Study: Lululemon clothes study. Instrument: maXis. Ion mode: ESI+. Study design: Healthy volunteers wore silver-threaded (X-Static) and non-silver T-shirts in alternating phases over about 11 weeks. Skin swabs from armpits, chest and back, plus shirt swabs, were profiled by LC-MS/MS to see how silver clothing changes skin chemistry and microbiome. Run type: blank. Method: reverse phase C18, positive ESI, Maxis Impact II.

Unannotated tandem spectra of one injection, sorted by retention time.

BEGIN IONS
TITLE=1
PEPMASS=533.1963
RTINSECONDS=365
105.032 23
163.075 35
197.012 14
301.108 12
319.050 10
362.128 100
363.130 21
399.113 13
503.140 30
504.138 13
END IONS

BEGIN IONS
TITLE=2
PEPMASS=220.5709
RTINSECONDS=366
105.034 100
161.092 17
163.079 18
179.000 15
183.979 14
197.012 34
209.063 16
209.176 16
210.220 15
215.020 33
END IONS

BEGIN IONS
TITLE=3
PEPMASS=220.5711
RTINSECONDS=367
105.034 100
106.037 12
160.988 20
161.998 14
163.075 32
179.002 28
197.012 31
209.063 23
215.024 76
218.071 20
END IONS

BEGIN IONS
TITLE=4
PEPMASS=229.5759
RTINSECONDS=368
95.054 16
105.035 100
155.004 18
197.012 20
207.048 16
209.073 26
215.025 90
216.044 18
218.062 24
225.014 18
END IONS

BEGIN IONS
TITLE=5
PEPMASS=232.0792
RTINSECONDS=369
105.033 100
160.988 63
163.074 32
179.002 39
197.013 38
209.064 46
215.022 58
215.047 19
216.023 28
218.072 45
END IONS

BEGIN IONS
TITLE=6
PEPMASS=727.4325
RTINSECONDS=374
133.086 13
177.115 14
247.201 23
248.208 14
335.254 18
451.227 11
684.384 13
724.427 12
725.459 25
727.434 100
END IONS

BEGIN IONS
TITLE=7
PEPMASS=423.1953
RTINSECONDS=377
155.094 13
166.075 14
172.974 16
285.105 14
324.196 18
344.691 15
351.199 15
412.737 14
421.251 29
423.200 100
END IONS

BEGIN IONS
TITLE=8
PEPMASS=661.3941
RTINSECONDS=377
133.085 9
199.094 11
223.132 10
291.233 12
363.185 10
365.135 12
375.194 11
614.354 9
658.911 9
661.396 100
END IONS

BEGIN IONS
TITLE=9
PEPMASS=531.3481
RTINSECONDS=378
125.097 53
171.102 32
201.149 32
343.245 54
369.228 45
371.242 29
387.244 31
513.343 45
529.318 100
529.816 53
END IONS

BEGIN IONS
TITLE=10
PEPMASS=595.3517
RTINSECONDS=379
165.095 27
232.130 25
273.228 26
276.154 27
281.133 32
319.220 25
577.382 37
592.883 38
593.365 31
595.355 100
END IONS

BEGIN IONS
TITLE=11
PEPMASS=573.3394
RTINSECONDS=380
111.088 30
197.103 30
225.144 29
317.205 33
371.241 35
415.234 37
570.657 31
570.848 27
571.329 36
573.345 100
END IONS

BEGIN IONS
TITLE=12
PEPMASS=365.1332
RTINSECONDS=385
107.087 16
127.112 21
163.113 16
189.049 16
189.175 17
253.091 17
324.255 19
346.067 19
363.250 28
365.139 100
END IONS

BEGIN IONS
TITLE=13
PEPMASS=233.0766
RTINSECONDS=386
152.948 15
179.074 28
215.088 20
215.128 18
233.080 100
END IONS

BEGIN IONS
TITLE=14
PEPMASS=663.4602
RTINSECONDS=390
173.097 10
183.113 8
184.072 53
298.204 8
309.192 9
313.010 9
318.157 10
319.215 8
661.432 20
663.465 100
END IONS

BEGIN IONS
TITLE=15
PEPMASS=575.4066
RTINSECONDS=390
95.083 64
141.090 49
149.056 75
278.104 51
293.201 49
331.189 55
342.155 48
549.327 58
555.360 55
573.386 100
END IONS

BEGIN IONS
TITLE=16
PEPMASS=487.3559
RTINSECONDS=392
133.083 12
145.091 13
172.129 11
184.071 11
271.261 15
373.235 12
389.172 13
399.386 11
485.342 21
487.360 100
END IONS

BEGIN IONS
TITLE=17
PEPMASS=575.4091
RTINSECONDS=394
241.157 5
254.147 5
309.237 5
321.097 5
363.249 6
430.246 5
459.699 6
548.300 5
573.317 9
575.413 100
END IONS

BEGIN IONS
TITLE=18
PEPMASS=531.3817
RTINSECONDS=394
159.114 7
189.158 7
319.221 9
333.192 8
335.049 8
337.145 8
348.653 8
511.327 7
529.349 9
531.388 100
END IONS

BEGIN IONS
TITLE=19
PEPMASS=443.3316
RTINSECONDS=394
97.068 11
111.080 11
227.234 10
275.162 10
312.217 10
315.219 15
357.206 9
410.095 10
441.316 15
443.333 100
END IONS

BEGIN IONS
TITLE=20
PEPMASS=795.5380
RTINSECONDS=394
127.103 4
205.089 4
285.067 5
325.103 4
537.378 6
648.092 4
779.553 5
792.471 6
793.494 6
795.541 100
END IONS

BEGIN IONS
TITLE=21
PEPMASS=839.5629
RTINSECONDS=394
241.207 8
245.135 15
247.213 8
326.185 8
411.283 7
467.309 8
673.627 7
837.498 8
837.538 10
839.570 100
END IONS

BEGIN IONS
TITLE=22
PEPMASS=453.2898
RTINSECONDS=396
129.078 58
149.089 49
190.093 55
209.122 57
334.183 51
371.180 51
375.213 58
433.308 57
437.236 60
453.290 100
END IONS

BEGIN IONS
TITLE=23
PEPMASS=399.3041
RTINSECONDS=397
140.070 4
141.024 5
143.086 4
183.067 5
284.077 6
312.137 6
319.071 5
319.142 5
397.296 8
399.308 100
END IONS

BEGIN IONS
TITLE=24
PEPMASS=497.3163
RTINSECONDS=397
85.104 15
89.058 26
90.063 13
95.085 16
144.069 17
271.226 14
457.303 15
465.160 13
490.264 13
497.321 100
END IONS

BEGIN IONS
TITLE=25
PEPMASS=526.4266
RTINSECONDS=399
133.089 90
142.161 35
151.109 29
177.097 31
484.298 29
507.371 33
509.406 100
511.420 39
523.605 56
526.430 83
END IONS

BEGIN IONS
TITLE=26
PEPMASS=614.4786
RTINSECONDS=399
117.093 14
133.086 14
163.106 12
187.148 13
189.114 14
217.113 12
313.182 14
597.456 34
598.456 14
614.476 100
END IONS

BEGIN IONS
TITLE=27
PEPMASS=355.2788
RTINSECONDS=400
175.115 17
185.194 15
193.120 19
254.084 17
267.177 15
274.179 16
297.239 17
337.265 15
342.682 15
355.282 100
END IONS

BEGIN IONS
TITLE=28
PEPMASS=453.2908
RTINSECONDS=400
95.085 17
167.110 18
169.049 17
181.116 19
182.994 17
189.133 18
210.128 20
437.230 18
444.285 19
453.293 100
END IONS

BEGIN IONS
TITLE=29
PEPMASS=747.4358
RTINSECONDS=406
133.086 8
212.093 7
315.092 7
325.193 9
343.160 7
406.172 7
445.232 100
446.233 45
447.241 12
747.439 11
END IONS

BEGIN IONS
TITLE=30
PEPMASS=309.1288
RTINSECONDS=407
75.944 8
123.119 6
153.168 6
208.224 6
231.055 6
288.072 6
293.202 6
293.226 5
307.150 5
309.130 100
END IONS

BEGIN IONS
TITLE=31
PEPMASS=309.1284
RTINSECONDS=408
107.087 7
167.111 7
176.152 7
188.184 9
198.998 11
233.069 16
292.884 9
296.087 8
307.262 8
309.130 100
END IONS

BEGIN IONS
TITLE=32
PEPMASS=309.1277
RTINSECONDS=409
93.070 5
97.095 4
113.138 5
191.176 5
225.087 5
245.045 5
255.059 5
280.146 6
293.245 6
309.129 100
END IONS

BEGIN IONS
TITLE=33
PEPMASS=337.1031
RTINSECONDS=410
175.107 14
220.170 12
220.879 12
251.051 17
275.271 13
276.863 13
295.107 13
320.096 13
324.210 17
337.105 100
END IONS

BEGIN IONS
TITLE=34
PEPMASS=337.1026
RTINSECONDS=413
99.080 14
141.125 15
231.108 14
242.920 11
257.191 11
277.201 12
319.241 12
335.191 20
335.253 14
337.106 100
END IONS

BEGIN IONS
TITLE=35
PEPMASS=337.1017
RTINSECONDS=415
99.078 11
131.003 14
153.088 15
167.144 14
193.121 11
273.183 11
291.196 12
314.258 14
328.718 17
337.104 100
END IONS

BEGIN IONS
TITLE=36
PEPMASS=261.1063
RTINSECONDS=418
113.058 24
145.099 25
185.031 16
197.112 13
261.110 100
END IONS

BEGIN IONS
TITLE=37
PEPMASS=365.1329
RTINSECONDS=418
184.036 27
221.048 27
221.146 27
237.188 30
245.073 32
283.838 29
328.253 28
351.112 25
363.264 29
365.138 100
END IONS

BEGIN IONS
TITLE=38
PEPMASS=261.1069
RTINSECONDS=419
181.036 13
182.029 9
238.919 11
261.110 100
END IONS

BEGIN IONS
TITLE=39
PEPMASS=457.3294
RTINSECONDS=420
97.101 97
125.044 97
131.078 89
187.111 100
202.137 100
243.213 94
315.283 97
387.085 94
449.289 94
455.308 94
END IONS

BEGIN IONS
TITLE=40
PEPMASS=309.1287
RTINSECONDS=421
115.076 9
121.099 9
206.003 7
209.156 10
274.106 9
275.269 8
291.234 7
292.833 7
293.285 7
309.130 100
END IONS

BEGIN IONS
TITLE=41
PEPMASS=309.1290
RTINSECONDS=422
94.070 6
129.096 8
151.149 6
195.176 6
196.165 5
220.876 5
253.072 6
259.162 6
307.151 7
309.130 100
END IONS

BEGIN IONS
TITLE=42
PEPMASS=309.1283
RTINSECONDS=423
107.083 3
109.066 3
115.076 3
157.126 3
243.211 3
274.136 4
286.158 3
307.233 3
307.263 4
309.131 100
END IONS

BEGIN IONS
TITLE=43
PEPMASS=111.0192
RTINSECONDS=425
90.538 19
99.511 52
99.528 16
101.274 14
108.518 100
END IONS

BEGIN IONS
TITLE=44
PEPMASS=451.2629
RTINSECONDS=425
100.049 18
110.102 18
214.165 18
221.137 19
223.093 17
355.037 20
411.354 18
443.747 21
449.324 26
451.264 100
END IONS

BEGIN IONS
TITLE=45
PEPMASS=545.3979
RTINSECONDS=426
139.112 16
231.193 16
233.105 17
239.145 16
291.186 15
401.239 16
420.202 19
477.785 19
530.820 15
545.404 100
END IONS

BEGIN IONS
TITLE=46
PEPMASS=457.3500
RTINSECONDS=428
95.085 24
177.094 21
177.171 19
195.170 22
225.072 19
331.182 23
426.731 21
441.246 27
443.328 21
457.349 100
END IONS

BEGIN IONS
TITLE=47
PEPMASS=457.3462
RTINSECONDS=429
107.089 18
203.180 16
299.206 15
314.272 18
319.665 19
382.312 18
395.242 16
426.167 17
455.356 18
457.351 100
END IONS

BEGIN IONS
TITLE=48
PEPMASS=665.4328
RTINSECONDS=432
246.019 22
253.198 22
337.102 47
338.113 22
394.344 21
406.289 21
469.259 21
498.348 25
663.435 30
665.439 100
END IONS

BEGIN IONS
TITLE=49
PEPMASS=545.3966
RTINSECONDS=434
125.100 35
136.129 29
185.075 37
223.066 30
309.104 32
337.113 25
433.268 27
463.302 31
543.339 26
545.404 100
END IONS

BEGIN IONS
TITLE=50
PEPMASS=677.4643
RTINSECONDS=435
161.118 57
211.120 70
249.166 60
337.114 100
339.105 62
345.253 68
350.177 58
408.972 70
425.351 62
675.437 74
END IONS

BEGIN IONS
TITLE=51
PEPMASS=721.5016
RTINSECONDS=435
163.073 32
261.145 27
278.035 25
301.066 28
473.249 37
604.390 26
636.441 30
703.471 27
719.437 51
721.504 100
END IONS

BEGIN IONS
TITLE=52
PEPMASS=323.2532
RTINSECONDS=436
97.098 12
135.115 15
153.020 13
161.075 15
257.048 18
265.254 14
289.297 12
314.167 22
321.249 12
323.256 100
END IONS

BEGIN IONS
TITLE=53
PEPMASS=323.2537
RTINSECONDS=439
125.131 19
127.115 12
173.155 13
178.928 17
185.194 12
207.171 15
209.085 12
220.120 15
304.306 14
323.255 100
END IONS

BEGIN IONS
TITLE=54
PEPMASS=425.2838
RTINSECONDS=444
99.046 2
153.071 2
160.986 3
289.059 3
306.972 3
322.194 3
409.343 3
423.349 2
423.417 3
425.287 100
END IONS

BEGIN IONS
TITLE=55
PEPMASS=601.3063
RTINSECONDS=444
259.031 9
315.098 23
471.176 16
499.243 10
501.264 8
527.237 15
528.240 12
545.243 10
599.380 8
601.311 100
END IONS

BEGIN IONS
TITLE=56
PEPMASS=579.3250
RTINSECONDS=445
213.129 21
235.004 46
244.988 37
262.995 100
275.056 21
280.216 21
450.196 25
505.256 22
577.398 21
579.333 51
END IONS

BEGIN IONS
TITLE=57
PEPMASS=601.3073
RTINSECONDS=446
179.068 7
259.033 5
315.095 21
316.104 4
499.241 11
501.261 4
527.235 8
545.243 16
599.375 4
601.308 100
END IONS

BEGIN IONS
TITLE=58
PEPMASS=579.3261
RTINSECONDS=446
111.078 23
180.985 37
235.000 58
244.980 21
262.993 100
449.192 37
505.250 28
577.376 32
577.416 35
579.325 61
END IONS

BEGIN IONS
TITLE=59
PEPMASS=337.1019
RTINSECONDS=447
178.050 15
194.134 16
209.081 16
228.949 14
228.979 15
277.220 15
317.177 12
322.012 14
335.182 13
337.105 100
END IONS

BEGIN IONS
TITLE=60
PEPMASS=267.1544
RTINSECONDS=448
111.972 15
127.108 19
141.106 12
149.091 20
221.113 23
249.121 19
250.209 24
251.244 13
251.901 18
267.158 100
END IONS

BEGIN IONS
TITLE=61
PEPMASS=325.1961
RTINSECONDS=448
109.105 22
139.116 19
233.893 17
261.891 17
265.253 20
269.097 16
279.237 23
307.282 20
323.179 21
325.198 100
END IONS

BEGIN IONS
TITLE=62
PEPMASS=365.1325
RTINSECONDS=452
105.069 19
187.019 22
239.047 16
243.098 15
277.174 22
285.118 23
335.213 18
345.163 20
352.229 21
365.136 100
END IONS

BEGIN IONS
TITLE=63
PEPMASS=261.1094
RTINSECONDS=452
123.083 32
180.000 25
215.096 34
234.875 17
238.912 18
243.212 16
261.111 100
END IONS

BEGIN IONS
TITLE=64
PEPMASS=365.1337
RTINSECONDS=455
173.003 20
197.224 30
297.133 11
354.198 22
363.247 26
363.282 26
365.138 100
END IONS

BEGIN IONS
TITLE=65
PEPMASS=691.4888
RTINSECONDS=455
111.049 10
243.157 11
267.184 10
363.220 10
408.254 10
677.461 10
688.451 13
689.427 11
689.446 11
691.494 100
END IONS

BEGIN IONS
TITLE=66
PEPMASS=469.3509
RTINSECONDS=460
95.087 30
111.079 32
115.071 31
214.116 25
215.023 26
268.240 30
308.314 30
316.362 26
467.310 44
469.356 100
END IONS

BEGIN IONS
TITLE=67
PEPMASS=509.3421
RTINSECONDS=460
161.098 9
161.118 10
193.130 10
196.126 8
223.135 12
254.093 8
409.229 9
507.332 18
507.369 15
509.344 100
END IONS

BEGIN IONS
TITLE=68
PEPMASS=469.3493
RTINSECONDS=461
83.086 44
95.083 52
97.066 43
124.115 44
137.057 74
151.075 41
243.182 43
263.130 44
327.254 46
469.344 100
END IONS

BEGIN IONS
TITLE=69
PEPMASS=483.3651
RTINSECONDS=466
95.052 14
125.096 12
171.104 23
189.114 23
227.129 14
256.263 14
395.302 14
464.229 12
481.363 16
483.369 100
END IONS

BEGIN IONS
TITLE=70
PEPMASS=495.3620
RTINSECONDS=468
119.047 30
143.112 23
155.111 23
183.097 21
217.143 24
231.124 25
307.108 24
492.347 27
493.408 22
495.359 100
END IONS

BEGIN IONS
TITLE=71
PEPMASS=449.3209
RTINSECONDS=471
81.071 12
146.104 11
173.097 14
185.018 11
187.145 12
247.048 11
400.279 11
430.367 9
431.351 10
449.323 100
END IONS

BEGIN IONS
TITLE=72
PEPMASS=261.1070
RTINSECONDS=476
133.974 20
183.132 21
245.772 10
261.109 100
END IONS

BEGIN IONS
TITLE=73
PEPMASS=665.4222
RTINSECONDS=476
110.071 15
237.117 14
321.180 15
410.180 17
410.216 14
505.345 26
649.345 16
663.337 22
663.443 17
665.421 100
END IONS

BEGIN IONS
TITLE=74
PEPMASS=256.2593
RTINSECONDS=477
115.964 14
126.128 31
207.001 16
215.882 19
233.902 23
251.911 20
253.899 15
254.248 20
256.260 100
END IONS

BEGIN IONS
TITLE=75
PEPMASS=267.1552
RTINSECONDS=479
224.076 20
267.159 100
END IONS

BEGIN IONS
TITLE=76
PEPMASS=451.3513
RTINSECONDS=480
131.086 36
159.110 51
175.148 40
187.150 66
201.163 51
241.192 44
391.333 42
431.243 37
449.321 40
451.353 100
END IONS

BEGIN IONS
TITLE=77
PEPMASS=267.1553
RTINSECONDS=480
123.110 20
145.099 29
165.160 11
206.006 21
267.159 100
END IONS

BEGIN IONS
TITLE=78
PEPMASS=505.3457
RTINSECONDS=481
249.055 13
249.118 17
259.012 15
271.163 25
363.042 17
428.267 13
502.399 17
503.307 15
503.340 17
505.349 100
END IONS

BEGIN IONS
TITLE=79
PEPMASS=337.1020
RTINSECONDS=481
107.083 6
109.066 6
151.102 7
172.997 9
216.017 7
229.031 6
235.095 6
250.150 7
319.307 6
337.106 100
END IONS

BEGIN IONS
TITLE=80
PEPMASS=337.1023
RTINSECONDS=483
170.139 2
180.982 6
223.203 6
231.012 7
295.850 6
304.121 5
315.669 5
335.199 7
337.105 100
END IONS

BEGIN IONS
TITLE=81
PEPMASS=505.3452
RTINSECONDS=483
125.100 7
141.054 10
147.032 7
169.093 7
173.063 6
232.905 6
239.127 10
285.115 7
503.325 7
505.350 100
END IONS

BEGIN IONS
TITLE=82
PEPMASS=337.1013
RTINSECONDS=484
113.841 5
163.076 7
200.998 7
215.021 7
239.232 8
240.071 10
265.251 7
291.112 7
335.185 7
337.105 100
END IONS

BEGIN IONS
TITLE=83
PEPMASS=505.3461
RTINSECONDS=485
123.121 5
151.080 6
217.140 6
256.301 5
275.034 5
284.154 5
429.348 7
503.300 6
503.369 9
505.349 100
END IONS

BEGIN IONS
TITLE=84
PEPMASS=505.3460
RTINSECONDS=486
123.121 4
201.029 4
217.160 6
223.081 4
284.295 4
295.190 4
318.211 4
320.852 4
365.132 4
505.351 100
END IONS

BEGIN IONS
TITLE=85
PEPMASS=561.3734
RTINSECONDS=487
175.135 13
205.101 16
211.087 14
233.111 25
249.105 26
294.290 15
413.376 15
490.391 14
559.388 16
561.380 100
END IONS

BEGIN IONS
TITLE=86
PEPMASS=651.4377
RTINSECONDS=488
95.085 7
141.094 6
161.130 9
215.105 6
397.208 6
477.352 8
503.331 6
631.466 7
649.424 11
651.447 100
END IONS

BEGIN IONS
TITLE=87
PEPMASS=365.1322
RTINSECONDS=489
109.064 67
215.012 82
228.173 73
269.040 64
286.051 48
298.064 76
303.195 73
336.660 36
347.310 100
END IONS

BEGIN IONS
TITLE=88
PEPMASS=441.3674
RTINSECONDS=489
126.066 21
151.148 22
174.136 22
185.113 21
233.084 22
285.166 22
423.378 18
432.254 24
439.525 22
441.372 100
END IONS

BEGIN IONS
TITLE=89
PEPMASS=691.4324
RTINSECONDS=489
156.969 8
189.103 8
209.078 23
250.179 7
435.201 11
505.347 12
687.808 7
688.445 7
689.432 19
691.439 100
END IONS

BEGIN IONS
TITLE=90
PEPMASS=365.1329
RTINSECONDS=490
159.117 15
202.117 19
241.220 14
319.086 17
332.362 15
341.224 13
345.087 22
362.318 16
363.308 13
365.136 100
END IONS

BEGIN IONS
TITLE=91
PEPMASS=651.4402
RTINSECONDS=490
149.062 20
189.161 18
233.176 23
337.032 19
337.111 31
398.313 19
477.395 22
497.283 22
649.427 42
651.445 100
END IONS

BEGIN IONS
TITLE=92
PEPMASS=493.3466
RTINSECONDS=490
105.071 72
152.191 85
187.028 64
251.125 56
252.123 74
257.064 72
265.108 56
270.310 77
377.260 67
493.352 100
END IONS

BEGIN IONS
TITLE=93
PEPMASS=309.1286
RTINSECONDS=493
137.055 8
224.106 7
258.896 9
276.803 2
291.145 5
307.112 6
309.131 100
END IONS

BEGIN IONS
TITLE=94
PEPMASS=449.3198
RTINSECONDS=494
139.148 12
169.047 10
205.164 10
209.015 9
231.179 12
429.371 8
430.347 8
434.364 8
447.331 17
449.323 100
END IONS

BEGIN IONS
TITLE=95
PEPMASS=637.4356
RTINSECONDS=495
81.032 24
123.092 25
163.152 25
165.129 26
259.169 24
439.237 24
445.348 24
611.830 25
621.463 26
637.442 100
END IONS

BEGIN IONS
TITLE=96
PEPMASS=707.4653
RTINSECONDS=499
117.089 29
204.110 29
293.239 28
399.231 28
620.445 28
657.486 28
705.402 32
705.493 54
705.830 70
707.469 100
END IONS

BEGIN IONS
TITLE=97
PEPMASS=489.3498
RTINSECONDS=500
140.002 26
161.121 26
167.067 27
168.998 48
233.119 100
234.119 29
312.176 24
427.246 38
445.180 24
473.279 25
END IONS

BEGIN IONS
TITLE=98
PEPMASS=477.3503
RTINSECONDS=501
139.063 16
177.169 14
183.135 11
221.111 11
251.046 10
251.128 13
364.230 24
404.301 11
457.338 12
477.356 100
END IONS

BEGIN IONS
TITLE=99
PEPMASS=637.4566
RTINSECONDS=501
118.097 20
221.114 21
296.248 20
381.232 29
383.232 19
505.425 21
525.352 19
634.472 20
635.459 25
637.464 100
END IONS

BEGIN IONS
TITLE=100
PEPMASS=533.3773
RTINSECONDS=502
125.094 26
174.155 22
227.172 22
233.175 35
245.033 22
265.157 27
290.236 29
426.267 23
531.367 30
533.379 100
END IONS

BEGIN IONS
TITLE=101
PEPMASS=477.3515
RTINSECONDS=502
125.096 6
127.108 6
293.276 7
340.154 6
363.162 6
440.381 7
475.260 7
475.296 6
475.425 6
477.356 100
END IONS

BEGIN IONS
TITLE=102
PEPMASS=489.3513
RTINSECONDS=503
177.126 14
191.025 14
205.078 18
233.115 33
252.037 15
362.196 17
432.191 16
473.324 16
487.318 15
489.357 100
END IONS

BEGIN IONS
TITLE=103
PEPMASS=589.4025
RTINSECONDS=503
143.110 75
157.089 77
243.138 64
263.159 73
265.108 64
275.156 61
333.168 89
349.186 66
587.392 84
587.547 100
END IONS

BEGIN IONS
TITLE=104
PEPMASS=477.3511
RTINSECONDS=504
222.127 14
226.089 15
261.105 20
268.817 14
319.294 19
365.127 14
419.231 25
463.893 18
475.338 16
477.356 100
END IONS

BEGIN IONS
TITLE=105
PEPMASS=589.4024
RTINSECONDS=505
189.114 14
191.143 14
221.119 14
263.153 14
307.171 13
316.171 14
333.162 25
553.423 13
587.385 18
589.409 100
END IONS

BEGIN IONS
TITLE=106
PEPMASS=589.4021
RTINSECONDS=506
165.095 14
225.111 13
263.162 10
289.147 10
295.185 11
307.192 10
333.164 30
433.350 11
587.539 12
589.404 100
END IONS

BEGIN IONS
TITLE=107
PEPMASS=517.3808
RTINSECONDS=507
163.098 10
211.058 10
261.142 100
261.227 9
273.141 10
367.139 12
475.364 9
497.367 11
515.366 22
517.384 56
END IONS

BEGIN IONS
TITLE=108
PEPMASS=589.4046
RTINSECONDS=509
101.096 23
119.090 17
151.075 20
181.103 22
255.246 18
267.193 18
293.176 18
347.253 20
587.554 37
589.411 100
END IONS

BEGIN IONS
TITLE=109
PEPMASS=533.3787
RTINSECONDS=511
135.080 8
139.145 6
149.016 6
155.071 6
194.125 6
434.860 6
514.426 6
515.244 6
522.306 7
533.378 100
END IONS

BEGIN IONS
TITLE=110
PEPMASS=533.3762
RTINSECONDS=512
197.078 6
223.128 8
243.287 5
244.015 6
249.146 6
279.158 5
337.094 4
361.204 5
473.283 4
533.380 100
END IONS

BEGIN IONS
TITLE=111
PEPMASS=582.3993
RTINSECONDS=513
81.030 9
111.080 10
115.114 18
142.943 10
149.099 9
214.151 11
243.179 9
311.233 11
580.401 9
582.404 100
END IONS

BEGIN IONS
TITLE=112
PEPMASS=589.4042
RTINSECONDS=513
158.114 13
226.947 14
303.233 12
334.188 11
338.119 12
387.231 11
505.286 13
525.371 12
587.551 35
589.408 100
END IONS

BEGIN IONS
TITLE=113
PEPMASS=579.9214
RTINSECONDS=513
115.098 55
115.114 100
117.090 55
125.133 61
173.158 95
215.152 56
307.257 58
571.920 55
577.408 55
578.416 67
END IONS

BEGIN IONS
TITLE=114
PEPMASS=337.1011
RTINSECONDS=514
272.796 7
326.881 5
335.186 13
335.218 10
337.104 100
END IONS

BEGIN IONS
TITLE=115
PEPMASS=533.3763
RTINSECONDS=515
101.068 5
109.102 5
177.007 5
187.085 6
275.120 6
353.326 5
423.070 5
504.306 5
531.385 5
533.383 100
END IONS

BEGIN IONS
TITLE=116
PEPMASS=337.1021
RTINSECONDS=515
135.118 14
181.159 13
295.183 8
296.183 12
319.263 9
333.226 11
335.170 15
337.106 100
END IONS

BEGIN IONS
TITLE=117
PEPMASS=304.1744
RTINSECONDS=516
91.053 19
113.060 100
141.986 23
150.955 24
171.122 29
174.992 21
242.022 23
259.881 21
269.193 23
272.171 24
END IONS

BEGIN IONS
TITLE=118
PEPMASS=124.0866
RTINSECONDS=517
123.085 22
123.951 14
124.086 100
END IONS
